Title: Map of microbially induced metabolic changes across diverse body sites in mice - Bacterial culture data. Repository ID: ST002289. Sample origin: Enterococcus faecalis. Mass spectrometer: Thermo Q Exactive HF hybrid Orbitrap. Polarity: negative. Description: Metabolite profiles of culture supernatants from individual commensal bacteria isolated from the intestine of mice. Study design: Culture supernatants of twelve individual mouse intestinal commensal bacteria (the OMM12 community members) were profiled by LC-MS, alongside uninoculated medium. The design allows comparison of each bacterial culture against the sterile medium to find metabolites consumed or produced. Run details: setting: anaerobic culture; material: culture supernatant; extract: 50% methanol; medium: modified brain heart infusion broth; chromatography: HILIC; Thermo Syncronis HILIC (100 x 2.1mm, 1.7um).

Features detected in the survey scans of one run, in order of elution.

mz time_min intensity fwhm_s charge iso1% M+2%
185.947 4.69 1.6e4 11 - - -
124.987 4.69 1.6e4 11 - - -
294.145 4.69 1.3e4 5 - - -
269.939 4.69 1.3e4 6 - - -
221.011 4.69 1.3e4 11 - - -
204.032 4.69 1.2e4 2 - - -
191.030 4.70 7.0e4 10 - - -
127.648 4.70 6.4e4 7 - - -
128.423 4.70 5.8e4 6 - - -
189.040 4.70 3.0e4 5 - - -
226.052 4.70 2.8e4 5 - - -
419.155 4.70 2.8e4 5 - - -
229.958 4.70 2.7e4 8 - - -
128.417 4.70 2.7e4 6 - - -
276.076 4.70 1.9e4 7 - - -
151.947 4.70 1.5e4 11 - - -
127.487 4.70 1.3e4 7 - - -
127.805 4.70 1.1e4 4 - - -
232.931 4.71 1.0e5 10 1 17 -
318.736 4.71 1.0e5 17 - - -
100.040 4.71 9.8e4 5 - - -
283.978 4.71 6.4e4 10 1 20 -
228.986 4.71 5.8e4 14 - - -
228.963 4.71 4.7e4 10 - - -
260.113 4.71 4.6e4 8 - - -
287.123 4.71 4.3e4 5 - - -
85.999 4.71 4.2e4 11 - - -
201.039 4.71 4.0e4 5 - - -
210.957 4.71 3.9e4 8 - - -
258.074 4.71 3.6e4 7 - - -
307.059 4.71 3.5e4 4 - - -
124.991 4.71 3.4e4 5 - - -
174.040 4.71 3.0e4 11 - - -
276.034 4.71 2.4e4 5 - - -
89.040 4.71 2.2e4 7 - - -
444.033 4.71 2.1e4 7 - - -
317.116 4.71 2.1e4 3 - - -
280.055 4.71 2.0e4 10 - - -
214.071 4.71 1.8e4 7 - - -
442.171 4.71 1.8e4 4 - - -
317.868 4.71 1.8e4 5 - - -
240.967 4.71 1.8e4 7 - - -
302.098 4.71 1.6e4 7 - - -
356.145 4.71 1.5e4 5 - - -
63.992 4.71 1.5e4 14 - - -
127.638 4.71 1.5e4 4 - - -
307.157 4.71 1.5e4 4 - - -
264.072 4.71 1.4e4 8 - - -
187.048 4.71 1.2e4 6 - - -
128.586 4.71 1.1e4 4 - - -
293.141 4.72 8.8e4 6 - - -
310.996 4.72 7.3e4 11 - - -
148.952 4.72 6.8e4 8 - - -
373.991 4.72 5.3e4 13 - - -
247.061 4.72 4.7e4 10 - - -
375.129 4.72 4.7e4 4 - - -
346.972 4.72 4.5e4 11 - - -
128.386 4.72 3.2e4 6 - - -
246.933 4.72 3.1e4 12 - - -
329.041 4.72 3.0e4 5 - - -
446.056 4.72 2.9e4 10 - - -
213.033 4.72 2.6e4 5 - - -
332.960 4.72 2.6e4 4 - - -
351.999 4.72 2.4e4 10 - - -
322.039 4.72 2.0e4 3 - - -
169.958 4.72 1.9e4 7 - - -
182.009 4.72 1.8e4 7 - - -
124.954 4.72 1.7e4 13 - - -
191.972 4.72 1.6e4 8 - - -
375.991 4.72 1.5e4 12 - - -
127.456 4.72 1.5e4 9 - - -
137.966 4.72 1.5e4 6 - - -
121.971 4.72 1.3e4 5 - - -
464.020 4.72 1.3e4 10 - - -
128.047 4.73 9.0e4 8 1 7 -
164.011 4.73 7.2e4 13 - - -
312.996 4.73 5.7e4 10 - - -
71.014 4.73 4.9e4 14 - - -
318.998 4.73 3.7e4 10 - - -
249.054 4.73 3.3e4 5 - - -
591.062 4.73 3.0e4 8 - - -
96.960 4.73 2.9e4 12 - - -
246.087 4.73 2.5e4 5 - - -
564.164 4.73 2.5e4 9 - - -
118.926 4.73 2.0e4 100 - - -
358.124 4.73 2.0e4 7 - - -
249.077 4.73 1.8e4 6 - - -
389.129 4.73 1.2e4 10 - - -
406.124 4.74 9.3e4 4 1 22 -
128.023 4.74 9.2e4 2 - - -
213.123 4.74 7.3e4 12 - - -
265.110 4.74 4.0e4 4 - - -
314.991 4.74 2.0e4 12 - - -
199.108 4.74 1.9e4 7 - - -
171.077 4.74 1.6e4 7 - - -
378.983 4.74 1.6e4 10 - - -
153.868 4.74 1.5e4 5 - - -
130.230 4.74 1.3e4 7 - - -
172.041 4.74 1.3e4 9 - - -
59.971 4.74 1.1e4 5 - - -
128.066 4.75 3.9e4 6 - - -
128.015 4.75 3.3e4 4 - - -
128.054 4.75 3.0e4 7 - - -
364.036 4.75 2.6e4 15 - - -
227.066 4.75 2.5e4 5 - - -
128.058 4.75 2.2e4 9 - - -
88.988 4.75 1.7e4 10 - - -
128.071 4.75 1.5e4 6 - - -
173.025 4.75 1.3e4 11 - - -
101.941 4.75 1.1e4 15 - - -
263.088 4.76 8.7e4 5 - - -
225.965 4.76 3.0e4 3 - - -
297.030 4.76 2.2e4 11 - - -
128.055 4.76 1.6e4 8 - - -
355.006 4.76 1.3e4 7 - - -
135.044 4.77 3.8e4 5 - - -
197.042 4.77 2.6e4 5 - - -
261.958 4.77 1.8e4 4 - - -
292.048 4.77 1.7e4 3 - - -
103.040 4.77 1.1e4 67 - - -
224.078 4.77 1.0e4 4 - - -
425.239 4.78 9.7e4 5 1 18 -
336.949 4.78 1.9e4 14 - - -
118.004 4.78 1.6e4 11 - - -
251.006 4.78 1.4e4 12 - - -
113.926 4.78 1.1e4 29 - - -
245.946 4.78 1.0e4 19 - - -
190.071 4.79 1.0e5 6 - - -
273.964 4.79 8.4e4 21 - - -
128.047 4.79 5.4e4 6 - - -
165.990 4.79 3.3e4 9 - - -
137.022 4.79 2.6e4 10 - - -
288.088 4.79 1.3e4 4 - - -
201.967 4.79 1.2e4 13 - - -
93.009 4.79 1.2e4 7 - - -
235.032 4.80 7.8e4 19 1 10 -
185.056 4.80 6.2e4 12 - - -
256.118 4.80 5.5e4 12 - - -
227.103 4.80 5.1e4 6 - - -
373.123 4.80 2.2e4 4 - - -
312.975 4.80 1.8e4 14 - - -
467.212 4.80 1.5e4 4 - - -
157.967 4.80 1.3e4 18 - - -
212.001 4.80 1.3e4 3 - - -
510.126 4.80 1.1e4 3 - - -
211.996 4.81 4.2e4 24 - - -
396.012 4.81 3.0e4 14 - - -
347.046 4.81 2.9e4 11 - - -
311.882 4.81 2.4e4 5 - - -
216.929 4.81 1.7e4 3 - - -
129.019 4.81 1.6e4 4 - - -
386.056 4.81 1.5e4 6 - - -
314.098 4.81 1.5e4 4 - - -
185.970 4.81 1.4e4 21 - - -
243.134 4.81 1.4e4 10 - - -
289.878 4.81 1.2e4 4 - - -
412.052 4.81 1.0e4 12 - - -
110.975 4.82 7.5e4 6 - - -
217.930 4.82 1.4e4 19 - - -
291.875 4.82 1.2e4 8 - - -
338.171 4.83 5.6e4 6 1 22 -
357.140 4.83 1.1e4 4 - - -
185.948 4.84 1.8e4 5 - - -
144.991 4.84 1.6e4 4 - - -
244.949 4.84 1.6e4 8 - - -
401.027 4.84 1.5e4 11 - - -
286.880 4.84 1.3e4 11 - - -
68.995 4.84 1.3e4 8 - - -
347.093 4.85 1.0e5 14 - - -
185.993 4.85 9.5e4 25 - - -
222.829 4.85 5.0e4 6 - - -
130.014 4.85 3.8e4 7 - - -
248.921 4.85 2.5e4 8 - - -
290.954 4.85 2.5e4 14 - - -
309.042 4.85 2.0e4 3 - - -
226.823 4.85 1.6e4 8 - - -
228.098 4.85 1.6e4 6 - - -
308.076 4.85 1.6e4 5 - - -
280.925 4.85 1.4e4 9 - - -
289.742 4.85 1.2e4 14 - - -
317.990 4.85 1.2e4 17 - - -
128.931 4.85 1.1e4 6 - - -
224.826 4.86 5.0e4 8 - - -
195.811 4.86 4.7e4 17 - - -
101.980 4.86 3.3e4 8 - - -
174.001 4.86 2.8e4 11 - - -
61.997 4.86 2.2e4 6 - - -
207.918 4.86 1.9e4 10 - - -
278.069 4.86 1.5e4 5 - - -
119.946 4.86 1.4e4 9 - - -
157.900 4.86 1.1e4 12 - - -
61.979 4.87 2.7e4 6 - - -
387.139 4.87 2.1e4 5 - - -
261.054 4.87 2.0e4 7 - - -
246.846 4.89 4.6e4 18 - - -
271.985 4.89 3.2e4 17 - - -
184.072 4.89 2.6e4 7 - - -
129.975 4.89 2.2e4 8 - - -
187.071 4.89 2.0e4 9 - - -
161.913 4.89 1.7e4 11 - - -
